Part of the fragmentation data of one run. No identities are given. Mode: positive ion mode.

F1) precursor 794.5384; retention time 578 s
117.090; 37
157.122; 34
175.133; 49
293.195; 38
308.202; 39
331.210; 40
367.207; 30
460.305; 35
702.492; 31
707.471; 30
730.832; 34
735.513; 37
735.847; 52
790.529; 35
791.542; 81
792.562; 120
792.887; 51
794.533; 999

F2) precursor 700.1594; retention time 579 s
117.089; 132
137.106; 231
195.153; 113
215.154; 143
375.236; 133
387.229; 128
389.261; 182
447.285; 142
448.286; 113
491.320; 140
506.338; 113
696.702; 145
696.806; 999
696.958; 113
697.140; 729
697.205; 149
697.469; 712
698.143; 258

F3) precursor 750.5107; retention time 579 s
99.078; 52
108.085; 85
115.076; 39
291.216; 50
372.231; 34
496.334; 39
619.408; 37
641.909; 36
649.433; 42
691.472; 47
731.167; 83
746.175; 50
746.512; 125
746.824; 81
747.532; 44
748.511; 50
748.861; 109
750.508; 999

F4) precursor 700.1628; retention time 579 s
117.093; 254
157.121; 323
175.135; 208
208.144; 198
233.175; 198
273.190; 224
301.203; 300
389.254; 196
445.276; 219
447.295; 191
505.338; 214
679.455; 201
682.458; 211
696.807; 699
697.136; 999
697.480; 697
698.150; 224
698.475; 206

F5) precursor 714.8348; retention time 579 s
108.085; 304
175.132; 304
301.196; 180
313.209; 213
431.277; 251
445.285; 180
467.817; 231
505.341; 309
621.417; 167
665.445; 226
679.462; 160
711.144; 299
711.479; 999
711.577; 188
711.827; 408
712.140; 271
712.481; 342
714.830; 416

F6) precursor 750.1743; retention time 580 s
103.076; 43
108.085; 63
117.093; 43
137.106; 48
175.130; 99
204.153; 66
505.329; 43
679.460; 43
691.794; 41
746.175; 337
746.505; 246
746.708; 52
746.835; 102
747.084; 48
747.172; 60
747.533; 60
748.530; 140
750.174; 999

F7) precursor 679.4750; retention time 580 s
99.082; 270
115.077; 231
117.091; 428
186.123; 226
233.174; 264
247.828; 220
387.236; 284
409.273; 237
437.277; 217
438.291; 246
467.304; 220
496.330; 272
676.464; 223
676.786; 732
677.127; 744
677.451; 999
677.799; 270
679.475; 240

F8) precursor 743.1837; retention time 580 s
117.091; 405
166.128; 434
233.173; 282
438.284; 258
447.290; 242
482.815; 246
667.801; 262
679.472; 262
686.798; 819
687.128; 540
687.471; 299
716.482; 242
740.152; 729
740.491; 991
740.827; 999
740.995; 295
741.156; 246
741.506; 602

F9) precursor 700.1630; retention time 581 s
81.035; 253
108.085; 615
117.088; 392
166.126; 350
175.131; 592
186.123; 343
387.238; 456
561.355; 256
563.379; 509
680.517; 283
696.798; 682
697.136; 999
697.214; 370
697.365; 268
697.482; 950
697.997; 577
698.495; 358
700.160; 388

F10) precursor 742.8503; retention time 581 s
99.077; 481
233.176; 403
281.851; 309
301.203; 340
388.241; 345
431.287; 763
453.290; 356
453.795; 319
504.325; 324
686.802; 607
687.137; 863
687.473; 345
723.489; 330
724.486; 345
740.159; 968
740.495; 999
740.761; 518
740.824; 884

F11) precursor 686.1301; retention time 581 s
99.081; 104
108.085; 165
117.090; 220
137.103; 202
175.132; 118
215.155; 112
447.287; 109
563.370; 134
621.411; 167
667.787; 126
679.444; 124
682.119; 167
682.463; 999
682.800; 908
683.133; 337
683.457; 131
683.809; 115
686.127; 946

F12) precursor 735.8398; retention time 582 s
108.085; 56
117.090; 60
244.164; 52
433.282; 51
563.388; 47
569.377; 77
577.925; 43
661.434; 53
679.470; 43
682.114; 43
682.457; 49
682.800; 66
716.827; 44
731.833; 130
732.164; 64
732.506; 88
733.183; 46
735.835; 999

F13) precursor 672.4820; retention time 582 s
115.076; 193
117.095; 473
137.105; 158
175.134; 263
177.125; 150
273.200; 188
331.224; 163
371.251; 165
389.252; 155
447.289; 273
460.305; 133
503.329; 163
505.330; 208
545.360; 148
563.385; 155
668.795; 999
669.127; 478
670.947; 170

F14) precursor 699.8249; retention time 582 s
108.085; 310
117.090; 910
137.102; 272
166.134; 518
206.139; 287
267.174; 276
339.891; 343
389.254; 294
447.293; 395
505.334; 578
621.413; 440
679.458; 429
696.810; 745
697.149; 369
697.484; 999
697.803; 455
697.991; 697
699.825; 332

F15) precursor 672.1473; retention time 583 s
99.077; 110
108.085; 152
117.093; 276
137.104; 135
166.130; 85
175.132; 172
177.119; 85
206.141; 85
233.171; 110
273.188; 110
447.292; 172
505.335; 94
563.368; 89
621.418; 120
668.117; 206
668.455; 999
668.796; 646
669.123; 322

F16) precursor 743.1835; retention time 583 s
81.030; 594
89.059; 428
117.090; 702
267.178; 519
388.238; 497
402.259; 457
424.261; 405
438.278; 388
475.804; 400
678.444; 411
686.804; 999
687.133; 611
687.478; 554
716.479; 411
739.813; 468
740.156; 662
740.497; 845
741.525; 599

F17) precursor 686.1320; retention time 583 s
87.047; 75
108.086; 138
115.073; 97
117.090; 167
175.133; 128
215.152; 132
244.167; 90
273.190; 92
409.271; 84
563.380; 75
621.412; 75
667.450; 93
679.463; 107
682.465; 546
682.800; 479
683.132; 251
683.471; 117
686.129; 999

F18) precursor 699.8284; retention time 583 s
99.080; 284
108.085; 435
117.089; 311
137.106; 365
215.151; 459
244.165; 467
274.194; 280
317.191; 260
371.241; 377
447.296; 338
679.461; 595
696.473; 435
696.818; 537
697.139; 999
697.491; 556
697.826; 350
697.996; 373
699.826; 463

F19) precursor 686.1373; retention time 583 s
101.095; 79
108.086; 178
117.090; 119
157.122; 81
195.151; 85
206.138; 99
244.168; 82
273.190; 138
389.253; 89
447.292; 132
505.337; 135
621.423; 119
679.461; 98
682.466; 303
682.794; 278
683.133; 214
683.466; 119
686.129; 999

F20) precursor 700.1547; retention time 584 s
99.080; 475
137.108; 241
186.129; 256
301.199; 253
302.205; 274
325.211; 202
389.254; 289
505.325; 274
563.375; 220
619.409; 217
621.421; 304
679.462; 235
696.486; 376
696.806; 295
696.948; 274
697.131; 280
697.478; 999
698.507; 301

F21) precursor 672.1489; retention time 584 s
99.079; 109
101.094; 123
108.085; 249
115.076; 173
117.090; 226
137.108; 113
157.127; 115
166.127; 138
175.134; 145
195.150; 94
195.803; 140
215.149; 138
233.176; 103
273.194; 139
621.418; 141
668.117; 215
668.457; 999
668.795; 455

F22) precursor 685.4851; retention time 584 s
101.095; 207
108.084; 272
117.090; 211
157.122; 288
175.135; 429
186.120; 184
233.178; 156
389.259; 224
447.295; 230
467.304; 153
505.332; 238
679.459; 454
682.129; 831
682.197; 300
682.466; 999
682.801; 852
683.119; 344
685.476; 325

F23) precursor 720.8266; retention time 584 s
108.084; 89
117.089; 145
175.131; 127
233.178; 112
475.302; 90
505.335; 80
547.353; 95
667.450; 255
667.784; 99
701.817; 188
702.149; 149
716.820; 654
717.159; 780
717.496; 395
718.503; 134
718.716; 91
718.966; 112
720.823; 999

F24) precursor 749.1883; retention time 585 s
108.086; 366
117.089; 242
137.105; 204
175.136; 191
208.139; 293
273.176; 213
397.937; 162
429.284; 188
632.454; 153
679.454; 207
707.465; 197
745.504; 751
745.845; 999
746.174; 719
746.512; 544
746.842; 369
747.515; 165
749.192; 410

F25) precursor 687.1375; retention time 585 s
81.031; 16
99.080; 11
101.097; 9
117.091; 22
175.134; 11
195.148; 9
215.146; 16
233.177; 8
244.168; 8
267.172; 15
331.222; 8
563.381; 10
621.419; 9
679.459; 15
685.148; 8
685.477; 16
685.542; 12
687.137; 999

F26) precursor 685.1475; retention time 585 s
117.088; 218
157.126; 142
166.128; 223
175.129; 253
255.150; 151
273.184; 173
305.872; 135
389.251; 161
438.790; 140
447.293; 249
505.335; 286
563.369; 222
619.404; 126
680.145; 178
682.131; 646
682.464; 999
682.796; 558
683.124; 225

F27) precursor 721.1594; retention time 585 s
99.085; 56
101.096; 71
117.090; 60
137.106; 76
467.817; 62
505.334; 95
667.455; 83
667.792; 88
701.811; 125
702.147; 82
702.467; 65
717.157; 229
717.487; 139
717.828; 121
718.972; 57
719.173; 58
719.507; 85
721.157; 999

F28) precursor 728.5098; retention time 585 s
81.033; 345
117.090; 422
175.133; 271
257.833; 418
281.847; 248
380.244; 260
409.270; 260
438.277; 360
447.295; 337
467.308; 306
482.307; 267
496.327; 263
621.419; 271
679.465; 263
725.485; 747
725.818; 999
726.162; 492
726.505; 395

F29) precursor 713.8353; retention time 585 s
81.032; 263
117.091; 368
137.104; 260
233.177; 195
360.256; 249
389.259; 328
505.333; 224
579.367; 191
607.399; 195
677.217; 202
688.135; 234
709.980; 249
710.470; 216
710.803; 541
711.140; 999
711.477; 624
711.798; 216
712.010; 209

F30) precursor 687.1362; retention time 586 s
87.042; 14
99.080; 14
101.094; 10
108.086; 19
115.077; 10
117.091; 19
175.133; 14
186.126; 10
215.148; 17
233.178; 15
244.162; 10
305.871; 13
325.217; 11
389.245; 10
409.267; 12
505.333; 16
685.462; 18
687.137; 999

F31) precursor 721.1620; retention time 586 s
99.080; 55
101.098; 104
117.089; 70
175.130; 60
389.246; 71
505.329; 66
668.127; 63
679.462; 90
701.814; 83
702.147; 71
702.479; 67
717.162; 167
717.481; 103
717.834; 54
718.976; 60
719.166; 83
719.495; 106
721.158; 999

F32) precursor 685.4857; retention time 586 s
99.077; 232
108.085; 229
117.088; 399
166.127; 265
175.129; 262
273.164; 223
306.208; 218
389.254; 324
429.287; 220
447.288; 360
505.330; 276
506.346; 220
679.469; 363
680.136; 240
682.126; 999
682.460; 524
682.795; 558
685.484; 321

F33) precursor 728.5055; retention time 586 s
99.080; 294
115.076; 261
117.090; 261
157.105; 163
233.169; 183
315.876; 173
380.251; 286
438.286; 183
466.300; 178
467.309; 201
482.319; 178
605.379; 176
621.418; 211
725.155; 211
725.482; 590
725.818; 999
726.160; 552
726.499; 527

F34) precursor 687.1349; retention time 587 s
99.080; 7
108.084; 15
117.091; 16
137.105; 11
157.122; 7
175.133; 10
186.123; 8
267.177; 9
302.206; 8
447.291; 7
467.313; 8
505.335; 10
563.378; 10
679.465; 13
685.158; 10
685.469; 16
685.554; 7
687.137; 999

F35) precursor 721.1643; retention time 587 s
81.031; 59
117.091; 60
233.176; 44
447.292; 49
505.339; 51
621.428; 37
667.460; 37
668.125; 54
687.139; 41
701.486; 63
701.808; 59
717.161; 86
717.485; 122
717.815; 88
718.987; 53
719.225; 39
719.507; 157
721.159; 999

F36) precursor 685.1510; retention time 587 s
87.043; 299
99.079; 323
101.097; 284
117.091; 309
175.131; 366
215.143; 363
305.869; 320
325.220; 516
409.769; 323
496.326; 277
505.333; 576
563.371; 473
564.381; 316
621.425; 373
679.464; 284
682.133; 679
682.466; 999
682.789; 455

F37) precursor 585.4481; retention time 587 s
80.949; 34
99.080; 58
125.019; 34
175.073; 45
193.087; 42
199.098; 38
250.077; 38
309.127; 39
403.244; 45
413.977; 35
468.969; 34
529.388; 79
529.434; 39
539.351; 59
582.279; 58
582.370; 73
583.488; 489
585.448; 999

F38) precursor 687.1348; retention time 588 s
81.031; 11
117.092; 18
175.133; 12
186.123; 8
233.172; 8
247.830; 15
389.249; 11
438.281; 8
447.293; 9
467.309; 12
505.339; 9
621.423; 8
679.459; 9
685.147; 14
685.438; 15
685.477; 17
685.563; 8
687.136; 999

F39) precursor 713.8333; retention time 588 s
115.077; 291
117.091; 288
175.132; 273
305.881; 219
320.883; 192
325.215; 210
402.258; 195
460.306; 207
505.330; 399
679.461; 252
686.798; 237
687.136; 192
710.471; 234
710.812; 576
711.144; 999
711.474; 864
711.822; 390
712.242; 204

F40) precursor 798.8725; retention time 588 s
99.075; 65
297.184; 63
447.295; 74
463.280; 65
505.346; 66
519.336; 71
687.142; 116
745.174; 65
745.525; 61
780.185; 75
794.541; 173
794.873; 475
795.206; 283
795.276; 66
795.537; 110
796.521; 115
797.225; 61
798.870; 999

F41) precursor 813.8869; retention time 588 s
175.129; 47
217.165; 52
417.250; 43
423.255; 46
503.317; 45
535.109; 43
630.441; 42
687.463; 56
702.147; 83
735.831; 69
754.521; 44
759.841; 56
765.178; 53
809.884; 106
810.547; 45
811.572; 62
812.242; 44
813.888; 999

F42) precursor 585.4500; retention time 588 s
117.090; 46
221.138; 42
222.915; 34
255.176; 32
302.709; 46
306.253; 50
338.115; 34
359.226; 34
426.029; 34
495.225; 34
505.327; 39
507.440; 41
511.319; 36
582.381; 45
583.137; 45
583.392; 108
583.488; 206
585.449; 999

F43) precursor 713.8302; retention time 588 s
101.094; 344
117.092; 777
157.122; 366
175.130; 462
186.123; 603
267.172; 351
273.184; 511
380.246; 351
389.250; 422
467.310; 403
496.332; 662
680.460; 337
687.465; 370
710.805; 992
711.139; 829
711.468; 999
711.822; 355
712.144; 381

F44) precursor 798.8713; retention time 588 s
337.252; 64
686.798; 52
702.148; 62
721.514; 42
744.838; 44
745.160; 56
746.164; 54
779.854; 90
781.043; 44
782.038; 43
794.535; 117
794.865; 329
794.964; 47
795.201; 198
795.546; 98
796.549; 61
797.220; 48
798.872; 999

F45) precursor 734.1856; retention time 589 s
101.095; 177
108.086; 240
115.080; 124
215.143; 306
233.181; 142
665.441; 170
679.465; 170
728.009; 126
730.491; 202
730.600; 142
730.828; 706
731.161; 999
731.495; 645
731.566; 139
731.828; 121
732.163; 207
732.508; 276
734.178; 187

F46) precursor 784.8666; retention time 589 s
117.093; 117
185.133; 115
236.181; 83
447.294; 85
735.832; 85
736.498; 94
765.191; 211
780.535; 140
780.864; 198
781.197; 170
781.534; 126
782.031; 97
782.199; 129
782.300; 136
782.547; 244
783.045; 89
783.163; 87
784.867; 999

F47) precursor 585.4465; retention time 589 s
256.805; 43
302.710; 45
312.018; 47
326.965; 49
368.963; 49
388.247; 40
418.694; 38
446.772; 61
529.415; 75
547.375; 59
554.852; 45
582.021; 43
582.388; 42
582.652; 101
583.125; 45
583.390; 49
583.496; 366
585.448; 999

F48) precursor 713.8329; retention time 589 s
117.091; 473
175.134; 300
255.156; 143
262.172; 162
262.841; 143
301.199; 177
305.870; 228
339.898; 162
389.250; 190
409.275; 162
460.299; 162
467.311; 175
505.333; 279
547.867; 177
710.806; 999
711.145; 707
711.482; 688
712.141; 239

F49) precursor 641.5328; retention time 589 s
113.111; 20
262.166; 22
283.261; 22
302.210; 21
326.215; 26
333.710; 28
477.296; 21
495.308; 22
562.710; 28
570.358; 20
637.927; 60
638.172; 38
638.420; 75
639.081; 23
639.178; 29
639.514; 40
639.950; 25
641.533; 999

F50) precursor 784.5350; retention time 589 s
87.045; 77
117.093; 49
215.151; 58
379.746; 52
561.365; 52
619.394; 84
735.837; 86
750.515; 70
764.851; 57
765.195; 84
780.194; 109
780.528; 207
780.869; 78
781.187; 106
781.528; 101
782.557; 199
782.877; 106
784.536; 999

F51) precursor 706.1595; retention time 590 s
108.085; 112
117.090; 93
137.106; 59
249.170; 59
277.180; 67
445.279; 59
577.375; 59
679.456; 72
686.807; 165
687.136; 158
687.473; 71
702.148; 437
702.479; 999
702.721; 60
702.819; 346
703.149; 94
703.467; 95
706.152; 586

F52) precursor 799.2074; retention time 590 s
331.240; 35
337.207; 34
468.298; 39
586.732; 46
635.412; 43
687.139; 101
701.476; 41
735.504; 42
737.480; 42
750.843; 37
780.190; 65
784.523; 56
795.206; 83
795.537; 101
796.203; 46
796.548; 49
797.552; 106
799.203; 999

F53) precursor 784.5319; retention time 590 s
99.081; 51
115.075; 95
117.091; 50
364.247; 35
405.247; 41
721.427; 34
726.487; 58
736.173; 55
765.856; 36
780.186; 58
780.535; 206
780.589; 80
780.857; 57
782.038; 53
782.291; 89
782.549; 56
782.800; 96
784.533; 999

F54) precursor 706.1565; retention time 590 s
115.074; 77
166.129; 103
172.109; 79
175.133; 111
389.244; 103
467.327; 75
619.401; 73
679.458; 70
686.806; 94
687.136; 157
687.477; 80
701.800; 76
702.149; 325
702.479; 645
702.818; 378
703.141; 103
704.486; 70
706.147; 999

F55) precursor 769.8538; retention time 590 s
389.258; 53
432.267; 53
561.404; 56
687.473; 68
716.157; 142
737.505; 60
750.169; 152
750.507; 72
750.846; 61
765.512; 126
765.856; 241
766.186; 255
766.551; 80
767.793; 96
767.879; 91
768.028; 104
768.222; 96
769.861; 999

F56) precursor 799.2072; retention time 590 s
181.084; 50
255.144; 34
335.220; 37
367.266; 36
427.786; 36
433.276; 33
461.295; 42
495.322; 37
687.151; 36
721.502; 43
740.842; 37
751.165; 45
781.525; 36
794.872; 41
795.207; 134
796.573; 69
797.553; 70
799.206; 999

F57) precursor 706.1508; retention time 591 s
117.092; 136
143.110; 74
175.133; 81
195.149; 74
244.167; 76
409.259; 86
563.367; 67
685.709; 69
686.799; 231
687.143; 256
687.467; 106
701.803; 77
702.143; 455
702.477; 999
702.819; 342
703.153; 115
703.501; 106
706.145; 965

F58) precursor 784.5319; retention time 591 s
108.081; 34
117.090; 52
166.129; 68
322.714; 47
729.492; 47
731.941; 31
735.844; 45
780.186; 76
780.538; 130
780.846; 46
781.541; 52
782.047; 54
782.298; 75
782.539; 131
782.757; 39
782.799; 53
782.875; 105
784.534; 999

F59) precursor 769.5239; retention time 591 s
137.108; 100
215.143; 100
243.161; 157
716.482; 162
716.832; 109
721.154; 120
721.503; 98
750.179; 114
765.172; 151
765.521; 474
765.853; 663
766.189; 573
766.527; 214
766.855; 173
767.528; 116
767.776; 129
767.845; 133
769.530; 999

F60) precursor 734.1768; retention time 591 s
81.031; 271
87.044; 238
99.080; 241
101.097; 234
108.087; 403
117.092; 347
233.171; 260
262.838; 268
325.218; 241
438.280; 222
621.417; 313
730.159; 260
730.495; 588
730.825; 999
730.903; 234
731.170; 671
731.500; 241
731.832; 268
